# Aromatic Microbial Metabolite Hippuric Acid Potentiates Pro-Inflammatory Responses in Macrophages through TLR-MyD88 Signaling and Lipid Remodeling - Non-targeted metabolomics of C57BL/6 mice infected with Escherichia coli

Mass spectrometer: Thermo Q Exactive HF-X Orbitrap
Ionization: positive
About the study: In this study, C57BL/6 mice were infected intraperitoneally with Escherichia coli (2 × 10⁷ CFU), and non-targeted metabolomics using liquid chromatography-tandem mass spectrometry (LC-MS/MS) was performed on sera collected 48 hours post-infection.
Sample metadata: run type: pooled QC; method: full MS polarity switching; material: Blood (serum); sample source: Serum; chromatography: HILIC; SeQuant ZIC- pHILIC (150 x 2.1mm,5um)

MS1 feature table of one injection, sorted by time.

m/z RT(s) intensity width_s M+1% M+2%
114.0917 6 5.9e6 5 - -
114.0917 9 6.0e6 5 - -
168.1235 9 5.4e6 7 - -
141.1139 10 5.1e6 14 - -
83.0606 15 1.2e6 14 - -
114.0917 16 5.8e6 8 - -
168.1235 17 5.3e6 5 - -
88.0760 18 3.7e6 25 - -
61.0400 18 2.2e6 9 - -
114.0917 22 5.9e6 9 - -
168.1235 22 5.1e6 5 - -
141.1139 27 5.0e6 9 - -
61.0400 27 2.3e6 9 - -
114.0917 30 6.0e6 9 - -
190.1079 30 3.3e6 5 - -
118.0866 31 3.4e6 9 - -
217.1076 31 2.8e6 9 - -
172.1336 31 1.9e6 15 - -
88.0760 36 3.8e6 9 - -
217.1076 36 2.8e6 9 - -
61.0400 36 2.3e6 8 - -
212.0900 36 3.2e5 26 - -
168.1235 37 5.3e6 9 - -
190.1079 37 3.4e6 9 - -
152.1285 37 2.6e6 37 - -
194.0851 40 6.7e6 18 - -
141.1139 40 5.2e6 9 - -
118.0866 40 3.6e6 9 - -
61.0400 43 2.2e6 6 - -
83.0606 43 1.2e6 24 - -
59.0607 43 1.2e6 15 - -
114.0917 44 5.9e6 11 - -
168.1235 44 5.1e6 5 - -
190.1079 45 3.3e6 5 - -
217.1076 45 2.6e6 6 - -
172.1336 45 2.0e6 15 - -
194.0851 47 6.3e6 13 - -
217.1076 52 2.6e6 18 - -
172.1337 52 1.9e6 10 - -
212.0899 53 2.9e5 41 - -
114.0917 56 5.9e6 5 - -
104.0722 56 3.8e5 5 - -
194.0851 57 6.1e6 14 - -
168.1235 57 5.3e6 10 - -
61.0400 59 2.2e6 9 - -
83.0606 62 1.4e6 8 - -
59.0607 62 1.2e6 16 - -
141.1139 63 5.2e6 23 - -
118.0866 63 3.7e6 10 - -
172.1337 63 1.9e6 22 - -
118.0866 68 3.3e6 16 - -
190.1079 68 3.2e6 15 - -
217.1076 68 2.5e6 46 - -
168.1235 69 5.5e6 43 - -
141.1139 69 5.0e6 16 - -
194.0852 70 6.2e6 11 - -
576.4999 73 1.1e6 8 36 -
578.5159 73 6.7e5 8 38 -
548.4688 73 5.0e5 8 - -
574.4843 73 4.4e5 8 40 -
518.4215 73 3.3e5 8 - -
624.5000 73 2.7e5 7 55 -
290.1899 75 1.4e6 7 41 -
475.2983 75 1.1e6 7 - -
561.4891 75 9.8e5 9 38 -
328.2003 75 6.5e5 6 69 -
559.4736 75 6.4e5 8 51 -
480.2788 75 6.4e5 12 - -
492.4058 75 6.3e5 8 34 -
520.4373 75 5.9e5 8 35 -
492.3248 75 5.9e5 7 - -
263.0086 75 5.5e5 8 - -
505.4264 75 5.3e5 8 - -
494.4214 75 5.1e5 8 - -
491.7970 75 5.0e5 12 - -
503.4106 75 4.8e5 8 - -
577.4842 75 4.3e5 8 - -
706.3922 75 4.1e5 6 - -
490.3902 75 3.9e5 7 - -
533.4578 75 3.9e5 6 - -
552.5000 75 3.6e5 7 - -
545.4942 75 3.6e5 7 - -
579.5001 75 3.6e5 6 - -
477.3948 75 3.5e5 8 - -
82.9895 75 3.5e5 7 - -
540.4061 75 3.2e5 7 - -
543.4785 75 3.2e5 6 - -
575.4683 75 3.1e5 7 - -
517.4627 75 3.0e5 7 - -
522.4529 75 2.9e5 8 - -
501.3951 75 2.9e5 7 - -
514.3904 75 2.8e5 5 - -
451.0684 75 2.8e5 4 - -
504.3212 75 2.7e5 7 - -
288.6888 75 2.7e5 7 - -
319.2849 75 2.7e5 6 - -
346.2748 76 2.4e6 7 24 -
515.2910 76 1.8e6 8 21 -
350.2075 76 1.8e6 8 35 -
434.7811 76 1.8e6 7 41 -
384.5827 76 7.2e5 8 56 -
466.3903 76 6.6e5 7 - -
377.0496 76 6.5e5 7 - -
352.2984 76 6.0e5 8 - -
468.4058 76 5.5e5 8 - -
464.3746 76 4.9e5 7 - -
438.3586 76 4.8e5 7 - -
521.4213 76 4.8e5 6 - -
433.3685 76 4.6e5 7 - -
416.2685 76 4.0e5 7 - -
475.3791 76 3.9e5 7 - -
532.3178 76 3.6e5 7 - -
617.1173 76 3.5e5 4 - -
460.2950 76 3.4e5 7 - -
422.5933 76 2.7e5 6 73 -
391.3577 76 2.7e5 6 - -
585.2721 77 4.4e6 7 33 7
299.1398 77 3.9e6 7 14 -
627.5363 77 2.2e6 7 42 -
223.1699 77 2.0e6 11 19 -
303.0307 77 1.8e6 8 - -
554.3085 77 1.5e6 7 22 -
447.3477 77 7.8e5 9 - -
449.3635 77 7.5e5 8 30 -
526.2772 77 7.3e5 7 - -
351.2901 77 7.2e5 8 - -
436.3431 77 6.3e5 7 - -
445.3321 77 5.7e5 8 - -
599.5048 77 5.1e5 7 - -
469.3896 77 4.7e5 8 - -
543.0982 77 4.7e5 6 - -
343.1996 77 4.6e5 6 - -
361.2016 77 4.4e5 11 - -
359.1859 77 4.0e5 7 - -
440.3744 77 3.9e5 6 - -
431.3529 77 3.6e5 7 - -
465.3586 77 3.4e5 8 - -
463.3427 77 3.4e5 7 - -
425.1563 77 3.0e5 4 - -
415.3579 77 2.9e5 6 - -
405.3738 77 2.7e5 6 - -
285.2220 78 6.4e6 7 20 -
305.2480 78 5.4e6 6 22 -
293.1916 78 4.9e6 8 34 -
329.2481 78 4.7e6 7 23 -
320.2591 78 3.5e6 7 23 -
362.2697 78 2.9e6 7 25 -
105.0703 78 2.5e6 8 - -
221.1542 78 2.2e6 8 16 -
229.0118 78 2.1e6 7 - -
309.2219 78 1.8e6 7 - -
331.2637 78 1.7e6 7 27 -
118.0655 78 1.6e6 27 - -
237.1855 78 1.5e6 7 - -
161.1330 78 1.5e6 8 - -
247.1699 78 1.5e6 8 - -
346.1690 78 1.3e6 7 - -
219.1386 78 1.2e6 7 - -
161.0966 78 1.2e6 7 - -
135.1172 78 1.2e6 8 - -
261.1856 78 1.2e6 7 - -
344.2591 78 1.1e6 7 - -
75.8068 78 1.1e6 6 - -
93.0702 78 1.0e6 11 - -
145.1016 78 1.0e6 7 - -
175.1487 78 9.8e5 7 - -
159.1173 78 9.8e5 7 - -
147.0809 78 9.6e5 9 - -
165.0915 78 9.5e5 37 - -
147.1173 78 9.0e5 9 - -
207.1386 78 8.5e5 7 - -
191.1072 78 8.5e5 8 - -
173.1330 78 8.3e5 7 - -
201.1280 78 7.8e5 6 - -
325.2169 78 7.4e5 6 - -
469.0791 78 7.4e5 6 - -
585.3757 78 7.3e5 9 - -
321.2432 78 7.2e5 9 - -
233.1543 78 7.0e5 8 - -
315.2325 78 7.0e5 8 - -
149.1329 78 6.9e5 28 - -
410.3275 78 6.3e5 6 - -
393.1916 78 6.2e5 7 - -
345.2432 78 5.4e5 7 - -
377.1966 78 5.2e5 6 - -
213.1643 78 5.1e5 7 - -
462.3588 78 4.7e5 8 - -
199.1487 78 4.4e5 6 - -
115.0546 78 4.3e5 6 - -
451.3789 78 4.2e5 6 - -
257.1905 78 4.0e5 6 - -
421.3322 78 4.0e5 7 - -
364.2853 78 3.8e5 4 - -
203.1437 78 3.6e5 4 - -
171.1172 78 3.5e5 4 - -
625.5208 78 3.5e5 6 - -
141.0703 78 3.4e5 6 - -
480.3692 78 3.4e5 7 - -
229.1593 78 3.1e5 6 - -
519.4058 78 2.7e5 7 - -
239.1647 79 2.8e6 8 - -
338.2696 79 2.8e6 7 23 -
416.2287 79 2.6e6 7 21 -
95.0858 79 2.5e6 32 - -
299.2588 79 2.4e6 8 20 -
277.2169 79 2.0e6 8 25 -
271.2274 79 2.0e6 7 - -
119.0859 79 2.0e6 7 - -
131.0860 79 1.9e6 7 - -
281.2481 79 1.9e6 8 19 -
133.1016 79 1.8e6 13 - -
272.2226 79 1.7e6 7 - -
319.2275 79 1.6e6 8 18 -
297.2431 79 1.5e6 11 - -
179.1072 79 1.5e6 6 - -
117.0702 79 1.5e6 7 - -
267.2114 79 1.4e6 6 - -
193.1229 79 1.4e6 10 - -
283.2062 79 1.4e6 6 - -
295.2275 79 1.3e6 8 - -
205.1229 79 1.3e6 17 - -
249.1855 79 1.3e6 9 - -
316.2853 79 1.2e6 7 - -
163.1486 79 1.2e6 7 - -
354.2646 79 1.1e6 7 - -
81.0702 79 1.1e6 9 - -
253.2168 79 1.0e6 6 - -
251.2011 79 1.0e6 12 - -
288.2539 79 9.8e5 4 - -
343.2252 79 9.5e5 4 - -
336.2539 79 9.4e5 7 - -
235.1698 79 8.4e5 25 - -
75.8075 79 8.3e5 6 - -
149.0966 79 8.2e5 30 - -
137.1329 79 7.9e5 10 - -
318.2435 79 7.3e5 6 - -
395.0600 79 7.3e5 4 - -
129.0703 79 7.0e5 7 - -
187.1123 79 7.0e5 7 - -
201.1644 79 6.7e5 11 - -
175.1122 79 6.1e5 29 - -
317.2118 79 5.9e5 11 - -
314.2695 79 5.7e5 6 - -
189.1643 79 5.5e5 18 - -
299.2013 79 5.4e5 6 - -
187.1487 79 5.3e5 6 - -
283.2638 79 5.3e5 6 - -
298.2749 79 5.2e5 6 - -
157.1016 79 5.2e5 6 - -
379.2121 79 5.1e5 15 - -
205.1593 79 5.1e5 8 - -
295.1911 79 5.1e5 4 - -
323.2588 79 5.0e5 7 - -
128.0624 79 4.6e5 6 - -
363.1809 79 4.5e5 6 - -
143.0860 79 4.5e5 6 - -
379.1758 79 4.4e5 4 - -
273.1854 79 4.3e5 4 - -
275.2012 79 4.3e5 10 - -
382.2959 79 4.2e5 6 - -
408.3118 79 3.8e5 6 - -
207.1749 79 3.8e5 26 - -
253.2532 79 3.7e5 7 - -
177.1643 79 3.7e5 10 - -
265.2531 79 3.7e5 6 - -
225.2219 79 3.7e5 6 - -
203.1800 79 3.4e5 6 - -
92.0579 79 3.4e5 7 - -
217.1594 79 3.1e5 4 - -
237.2220 79 3.1e5 6 - -
367.2252 79 3.0e5 4 - -
349.2743 79 2.9e5 4 - -
169.0864 79 2.7e5 7 - -
173.0966 79 2.6e5 4 - -
79.3840 80 3.6e6 4 - -
107.0494 80 2.4e6 3 - -
253.1440 80 2.4e6 19 - -
263.2011 80 1.4e6 6 - -
265.1804 80 1.0e6 21 - -
267.1960 80 8.7e5 11 - -
269.2116 80 7.2e5 16 - -
315.1962 80 6.1e5 7 - -
235.2063 80 5.0e5 16 - -
255.2324 80 4.4e5 7 - -
347.2587 80 3.8e5 7 - -
291.2325 80 3.3e5 7 - -
261.2220 80 2.9e5 8 - -
309.2431 80 2.7e5 7 - -
275.1691 81 1.1e6 9 - -
422.3402 81 9.2e5 6 - -
242.1756 81 7.9e5 9 - -
281.1753 81 7.0e5 23 - -
391.4954 81 4.3e5 6 - -
332.2801 81 4.0e5 6 - -
79.3849 82 6.4e6 6 - -
498.8048 82 5.3e6 6 56 -
702.2151 82 4.7e6 6 57 31
585.3182 82 4.5e6 7 36 -
79.4956 82 3.9e6 6 - -
730.4650 82 3.5e6 6 50 -
363.1920 82 3.4e6 7 16 11
389.2545 82 3.3e6 6 56 -
663.4550 82 3.3e6 7 50 -
178.6155 82 2.9e6 6 - -
332.8722 82 2.8e6 7 66 -
79.4963 82 2.7e6 6 - -
178.6180 82 2.4e6 6 - -
654.3333 82 2.3e6 8 36 -
427.2653 82 2.2e6 4 59 -
259.1698 82 2.1e6 20 15 -
637.3067 82 1.7e6 8 35 -
583.3780 82 1.7e6 4 - -
680.4813 82 1.6e6 7 50 -
429.3735 82 1.4e6 6 - -
178.8663 82 1.3e6 6 - -
52.5760 82 1.1e6 6 - -
268.1549 82 1.1e6 8 - -
178.8688 82 1.1e6 6 - -
538.1457 82 1.0e6 7 - -
362.2984 82 9.6e5 6 - -
712.4543 82 9.0e5 6 - -
52.5764 82 8.2e5 4 - -
219.1749 82 8.1e5 21 - -
536.1665 82 7.8e5 9 - -
429.2367 82 7.6e5 6 - -
363.2383 82 7.2e5 6 - -
285.0103 82 6.6e5 18 - -
483.6476 82 6.0e5 7 126 -
746.4603 82 5.8e5 4 - -
674.4027 82 5.6e5 4 - -
713.4234 82 5.2e5 6 - -
612.1648 82 5.0e5 6 - -
431.3165 82 4.6e5 13 - -
254.1758 82 4.4e5 6 - -
376.3141 82 4.1e5 4 - -
281.2118 82 3.8e5 12 - -
315.2536 82 3.8e5 9 - -
357.2152 84 6.6e6 7 40 -
480.1581 84 5.5e6 7 27 22
294.8617 84 5.4e6 8 62 -
445.1209 84 4.5e6 7 27 20
463.1314 84 4.3e6 8 25 22
248.0595 84 3.8e6 18 - -
425.7756 84 3.2e6 7 42 -
502.3173 84 2.8e6 7 24 -
429.0895 84 2.7e6 7 31 -
356.0694 84 2.5e6 8 - -
357.0674 84 2.1e6 8 - -
485.2907 84 2.0e6 8 37 -
351.2439 84 2.0e6 6 53 -
141.0662 84 1.5e6 8 - -
391.2849 84 1.5e6 18 39 -
272.1862 84 1.4e6 9 - -
372.2205 84 1.3e6 7 51 -
505.0877 84 1.2e6 7 29 -
323.0773 84 1.1e6 12 - -
490.4031 84 8.4e5 6 - -
455.1822 84 8.0e5 6 - -
526.3624 84 7.8e5 7 - -
308.0263 84 7.6e5 4 - -
379.2283 84 7.6e5 7 - -
373.0812 84 7.4e5 10 - -
362.9873 84 7.4e5 8 - -
468.4422 84 7.4e5 6 - -
708.4080 84 6.5e5 6 - -
292.4437 84 6.0e5 10 - -
732.4447 84 5.9e5 6 - -
521.1193 84 5.7e5 4 - -
632.1549 84 5.6e5 6 - -
309.5371 84 4.4e5 4 - -
567.3653 84 4.2e5 4 - -
489.0566 84 4.1e5 4 - -
322.0783 85 6.9e6 11 - -
384.7728 85 6.3e6 7 38 -
107.0495 85 6.1e6 18 7 -
299.0624 85 5.9e6 17 - -
190.0719 85 5.6e6 8 - -
281.0516 85 4.2e6 11 - -
298.0826 85 4.0e6 9 - -
225.0435 85 3.9e6 17 - -
599.3914 85 3.2e6 7 25 -
149.0453 85 3.2e6 7 - -
406.1392 85 2.8e6 8 - -
430.2445 85 2.4e6 9 22 -
181.0864 85 1.7e6 18 - -
415.0375 85 1.1e6 10 - -
250.0387 85 1.0e6 20 - -
440.4106 85 9.3e5 7 - -
282.0511 85 9.1e5 8 - -
324.0752 85 8.9e5 12 - -
292.1928 85 8.7e5 7 - -
207.0324 85 8.4e5 6 - -
167.0559 85 7.7e5 8 - -
266.1870 85 6.7e5 7 - -
249.0591 85 6.3e5 11 - -
191.0715 85 5.8e5 10 - -
408.1359 85 5.6e5 10 - -
558.1357 85 5.3e5 6 - -
283.0484 85 5.1e5 18 - -
519.1400 85 5.0e5 7 - -
